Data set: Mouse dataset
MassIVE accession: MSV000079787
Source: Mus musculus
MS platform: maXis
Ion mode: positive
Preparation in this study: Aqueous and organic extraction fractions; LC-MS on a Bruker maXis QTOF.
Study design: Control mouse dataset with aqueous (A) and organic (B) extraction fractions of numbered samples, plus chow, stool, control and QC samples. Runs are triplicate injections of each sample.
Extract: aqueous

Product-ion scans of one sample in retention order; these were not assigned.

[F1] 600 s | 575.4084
{575.4125 100; 518.2167 10; 490.0011 10; 471.3486 10; 460.4333 10; 427.0963 10; 409.2955 10; 376.9566 11; 357.0374 10; 342.8978 10; 306.9750 10; 300.9031 10; 242.9366 9; 230.1371 10}

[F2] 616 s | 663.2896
{622.0334 34; 622.0258 27; 512.5554 18; 490.2875 16; 406.9595 16; 345.2050 20; 339.2825 21; 338.2710 31; 338.2331 15; 337.2715 100; 328.9135 19; 155.0119 31; 137.0932 16; 121.1018 15}

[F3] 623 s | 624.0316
{624.0289 3; 622.0298 100; 558.0152 5; 540.0062 10; 477.9893 5; 393.9700 4}

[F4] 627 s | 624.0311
{624.0316 5; 622.0292 100; 558.0140 5; 540.0060 16; 477.9899 6; 455.9887 3; 393.9712 4}

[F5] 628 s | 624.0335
{624.0303 3; 622.0291 100; 558.0148 6; 540.0059 14; 477.9877 4; 475.9933 4; 455.9897 3; 393.9678 4}

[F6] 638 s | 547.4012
{545.4002 26; 528.1815 10; 497.0220 10; 491.9724 10; 465.9545 12; 351.0794 11; 331.2118 11; 329.2034 45; 312.1924 46; 311.1860 100; 294.1770 27; 293.1770 65; 222.9748 10; 135.1080 10}

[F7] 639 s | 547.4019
{545.3905 18; 487.2824 10; 459.4261 10; 429.1884 10; 426.4591 11; 329.1997 26; 321.2143 21; 312.1917 17; 311.1877 100; 294.1784 14; 293.2261 10; 293.1784 75; 249.2525 10; 234.1153 9}

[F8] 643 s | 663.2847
{622.0310 21; 517.6642 11; 429.1183 10; 377.1229 10; 338.2777 23; 337.2733 100; 337.1887 15; 336.1742 11; 299.2070 10; 229.0473 18; 171.1111 10; 155.0123 22; 137.0056 11; 53.0711 10}

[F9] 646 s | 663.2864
{622.0294 22; 574.5673 14; 570.0299 14; 568.2732 14; 443.6564 14; 407.3611 15; 338.2755 17; 337.2713 100; 247.0612 13; 234.9791 24; 155.0100 42; 121.0998 13; 110.0726 16; 95.0958 22}

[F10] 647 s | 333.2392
{333.2397 100; 329.2022 13; 311.1882 13; 293.1810 17; 253.0973 12; 246.9452 15; 222.9866 13; 211.0173 13; 185.9490 14; 169.9934 12; 143.0022 12; 117.0431 12; 112.9920 12; 93.0834 13}

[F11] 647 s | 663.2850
{661.4626 14; 622.0278 14; 513.5877 11; 493.8458 11; 491.2707 11; 465.8556 11; 339.1084 11; 338.2775 20; 337.2717 100; 334.2475 15; 229.0421 19; 216.9739 11; 173.0115 16; 155.0101 36}

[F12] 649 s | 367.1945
{367.1924 100; 321.1276 14; 297.1484 11; 295.8393 12; 249.0736 17; 237.0809 15; 171.0320 11; 166.9915 10; 163.0447 11; 139.0022 11; 135.0479 10; 133.0317 16; 131.0126 11; 107.0842 11}

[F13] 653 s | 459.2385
{395.2294 8; 385.2025 14; 369.1972 16; 368.1976 43; 367.1930 100; 360.3807 8; 277.0829 8; 259.9292 8; 223.0609 7; 191.0331 13; 158.1163 7; 145.1021 7; 137.0163 7; 117.0732 8}

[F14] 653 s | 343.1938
{343.1931 100; 337.2099 12; 263.0937 17; 218.9278 12; 212.8747 12; 211.1013 12; 205.0526 16; 204.0478 12; 193.0540 37; 185.0438 12; 179.0385 12; 166.0287 18; 165.0237 15; 105.0020 19}

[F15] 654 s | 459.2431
{457.3639 10; 415.2764 10; 386.2111 10; 369.1935 14; 368.1962 37; 367.1935 100; 337.2091 24; 309.1163 10; 296.9942 10; 283.0749 11; 281.1495 10; 274.9933 11; 179.0344 12; 131.0011 11}

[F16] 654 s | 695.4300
{693.4435 10; 678.4677 7; 467.1669 7; 451.3654 7; 417.1726 7; 385.2093 11; 369.2052 16; 368.2007 26; 367.1949 100; 353.2014 7; 351.2126 10; 349.2063 7; 337.2045 13; 329.2891 7}

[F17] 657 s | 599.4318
{355.2121 6; 344.1975 4; 343.1928 6; 339.2090 4; 338.2072 17; 337.2036 100; 321.2614 3; 321.2243 4; 320.1974 11; 319.1945 64; 303.2233 4; 284.0469 3}

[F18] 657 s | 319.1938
{319.1932 100; 306.0031 10; 302.0298 10; 279.1201 11; 267.1361 11; 245.2225 10; 227.0949 11; 185.1359 10; 181.0614 12; 170.9003 10; 123.1121 20; 109.0993 11; 94.9981 12; 91.0535 11}

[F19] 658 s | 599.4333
{356.2198 5; 355.2150 10; 343.1962 5; 339.2066 8; 338.2077 25; 337.2687 3; 337.2050 100; 320.1984 22; 319.1937 75}

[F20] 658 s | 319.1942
{319.1930 100; 301.1553 10; 258.7072 11; 239.0946 16; 221.0738 10; 165.1297 13; 163.1510 10; 163.1180 12; 157.0197 10; 154.0279 14; 135.1165 17; 132.0671 10; 128.9862 10; 110.9762 15}

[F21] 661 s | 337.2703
{319.1911 100; 207.0608 37; 185.0051 48; 177.0014 43; 174.9884 39; 170.9950 32; 167.0326 39; 167.0027 36; 157.0106 57; 154.9991 37; 151.0046 43; 143.0008 39; 140.9940 52; 130.9997 38}

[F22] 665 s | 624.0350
{622.0284 100; 558.0141 5; 540.0048 11; 477.9886 6}

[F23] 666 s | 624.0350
{624.0311 3; 622.0287 100; 558.0164 4; 540.0048 12; 477.9893 5; 475.9933 3; 393.9708 3}

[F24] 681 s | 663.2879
{622.0254 23; 571.0711 13; 452.1774 14; 435.0880 14; 382.0861 16; 338.2804 28; 337.2714 100; 336.2595 16; 331.2150 19; 247.0567 13; 245.2281 16; 234.9657 18; 155.0088 37; 133.0983 13}

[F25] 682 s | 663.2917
{622.0317 33; 549.1792 13; 521.1113 12; 436.7168 12; 359.2385 20; 340.2860 21; 338.2767 29; 337.2725 100; 323.2210 12; 313.1979 16; 234.9781 16; 211.0358 13; 155.0062 35; 109.1017 16}

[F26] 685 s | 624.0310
{624.0323 3; 622.0287 100; 558.0157 5; 540.0065 14; 477.9887 5; 475.9926 3}

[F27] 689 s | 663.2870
{568.0835 10; 557.6204 12; 554.9777 10; 508.7014 12; 430.2651 10; 413.0891 11; 397.1945 11; 338.2773 44; 337.2733 100; 337.0848 20; 193.1220 11; 156.0161 11; 155.0102 21; 98.9819 19}

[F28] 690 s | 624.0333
{622.0284 100; 558.0158 4; 540.0055 13; 477.9886 5; 475.9937 4}

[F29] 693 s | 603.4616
{511.4521 11; 494.1555 10; 412.8949 11; 357.2301 14; 340.2214 28; 339.2205 100; 322.2170 13; 321.2086 35; 299.9303 12; 292.9198 10; 287.8935 12; 228.0315 11; 226.0104 11; 121.0822 10}

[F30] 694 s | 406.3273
{360.3257 10; 358.2357 8; 357.2289 38; 342.8718 9; 340.2272 17; 339.2223 100; 323.2403 8; 322.2139 23; 321.2097 64; 313.0652 7; 284.1406 8; 170.9861 8; 153.0030 7; 146.1058 7}

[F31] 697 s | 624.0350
{624.0321 4; 622.0289 100; 558.0143 5; 540.0070 13; 477.9879 6; 475.9919 4}

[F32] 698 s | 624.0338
{622.0290 100; 558.0143 5; 540.0068 15; 477.9869 7; 455.9878 4; 393.9726 5}

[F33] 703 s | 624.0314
{622.0297 100; 558.0158 6; 540.0052 15; 477.9876 5; 475.9901 4; 393.9709 3}

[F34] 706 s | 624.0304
{624.0338 4; 622.0289 100; 558.0163 5; 540.0058 11; 477.9897 4}

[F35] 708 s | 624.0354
{622.0291 100; 558.0161 3; 540.0060 12; 477.9879 6; 475.9899 3; 393.9701 4}

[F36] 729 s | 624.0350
{624.0339 3; 622.0283 100; 558.0173 5; 540.0054 13; 477.9878 7}

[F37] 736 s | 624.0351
{624.0302 4; 622.0288 100; 558.0140 6; 540.0067 14; 477.9924 7; 475.9908 3; 455.9907 3}

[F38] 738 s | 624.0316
{622.0295 100; 558.0156 6; 540.0039 13; 477.9907 5; 455.9876 3; 393.9745 3}

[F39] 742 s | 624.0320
{624.0317 3; 622.0287 100; 558.0156 5; 540.0068 18; 477.9875 5; 475.9959 4; 455.9859 4; 393.9699 4}

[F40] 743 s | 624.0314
{624.0325 3; 622.0288 100; 558.0146 7; 540.0067 15; 477.9891 6; 475.9917 4; 455.9877 4; 393.9704 4}

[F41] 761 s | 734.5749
{734.5717 10; 611.4053 10; 594.8367 12; 570.6671 11; 469.0616 9; 430.1002 9; 424.8989 12; 337.2494 20; 314.2712 10; 300.7824 9; 294.8681 11; 280.2559 10; 185.0790 10; 184.0744 100}

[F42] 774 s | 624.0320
{622.0294 100; 558.0161 7; 540.0064 14; 477.9880 6; 475.9960 5}

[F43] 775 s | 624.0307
{622.0291 100; 558.0146 5; 540.0065 11; 477.9894 7; 475.9930 4; 393.9674 4}

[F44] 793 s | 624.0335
{624.0328 3; 622.0286 100; 558.0178 5; 540.0057 11; 477.9865 5; 475.9928 4; 455.9877 3}

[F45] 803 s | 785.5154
{785.5135 100; 783.1706 17; 782.6293 19; 763.0228 17; 762.4820 14; 752.0064 15; 721.8021 20; 514.9241 15; 479.9736 15; 439.8253 16; 354.8636 14; 341.2047 14; 269.8690 18; 184.0726 48}

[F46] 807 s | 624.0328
{624.0358 3; 622.0286 100; 558.0125 5; 540.0046 15; 477.9882 5; 415.9697 3; 393.9688 4}

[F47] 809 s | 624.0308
{622.0283 100; 558.0164 4; 540.0038 11; 477.9897 5; 393.9690 3}

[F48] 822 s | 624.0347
{622.0287 100; 540.0051 11; 477.9861 4; 393.9698 3}

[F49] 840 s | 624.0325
{622.0285 100; 558.0158 3; 540.0042 14; 477.9875 6}

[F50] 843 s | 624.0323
{622.0284 100; 558.0115 6; 541.0064 3; 540.0078 11; 477.9914 4; 455.9851 3; 393.9701 3}

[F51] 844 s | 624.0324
{624.0314 3; 622.0287 100; 558.0182 6; 540.0060 13; 477.9870 6; 475.9908 4; 455.9889 3; 393.9682 5}

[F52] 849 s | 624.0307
{622.0285 100; 558.0148 6; 540.0057 11; 477.9910 7; 393.9695 5}

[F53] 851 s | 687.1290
{687.1357 100; 673.9081 8; 662.5847 8; 641.8027 9; 627.5535 8; 609.4879 10; 469.3032 8; 447.2819 8; 438.2740 7; 382.7831 8; 380.2485 10; 371.7393 10; 326.7769 8; 267.8359 9}

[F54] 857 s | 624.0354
{624.0308 4; 622.0292 100; 558.0136 6; 540.0059 13; 477.9902 6; 475.9935 3; 455.9831 4; 393.9709 3; 331.9544 4}

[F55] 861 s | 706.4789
{706.4766 100; 703.9780 11; 703.4565 12; 702.9563 10; 687.1267 9; 659.2032 10; 620.9455 10; 584.3749 10; 484.6507 10; 370.8022 11; 269.8299 10; 261.1331 11; 247.8158 11; 144.0755 10}

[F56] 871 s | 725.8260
{725.8338 100; 722.5031 19; 713.3099 14; 708.2162 14; 707.2156 14; 670.9359 14; 651.9925 14; 583.3745 14; 446.2857 17; 406.9761 14; 328.1996 14; 254.9756 14; 253.9153 20; 158.9736 15}

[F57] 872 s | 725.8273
{725.8270 100; 722.4604 9; 707.4750 10; 706.8156 9; 703.9592 10; 692.9611 9; 632.4594 9; 554.8893 9; 536.3414 9; 504.3215 9; 418.9879 8; 400.2590 9; 392.1185 9; 133.0893 8}

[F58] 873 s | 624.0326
{624.0280 4; 622.0286 100; 558.0146 6; 540.0056 10; 477.9904 7; 475.9916 3; 455.9915 3; 393.9715 5; 351.9645 3}

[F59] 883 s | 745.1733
{745.1727 100; 743.2662 18; 743.0020 22; 742.7593 18; 742.5030 18; 740.1945 24; 731.4973 18; 728.4055 18; 727.4440 20; 726.4965 22; 533.0191 20; 247.8254 18; 240.9682 18; 216.9099 20}

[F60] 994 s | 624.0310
{622.0294 100; 558.0170 4; 540.0059 13; 477.9898 6; 475.9931 3; 455.9872 5; 393.9687 3}

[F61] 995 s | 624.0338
{624.0350 3; 622.0286 100; 558.0165 5; 540.0063 11; 477.9891 5}

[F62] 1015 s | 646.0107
{646.0112 9; 644.0108 100; 622.0292 9; 609.1772 11; 546.5932 12; 512.6046 10; 505.8768 9; 492.8728 11; 481.2730 10; 476.7821 9; 463.8217 9; 441.8219 9; 418.0587 12; 333.2006 9}

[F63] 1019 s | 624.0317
{622.0281 100; 558.0139 4; 540.0048 12; 477.9880 4}
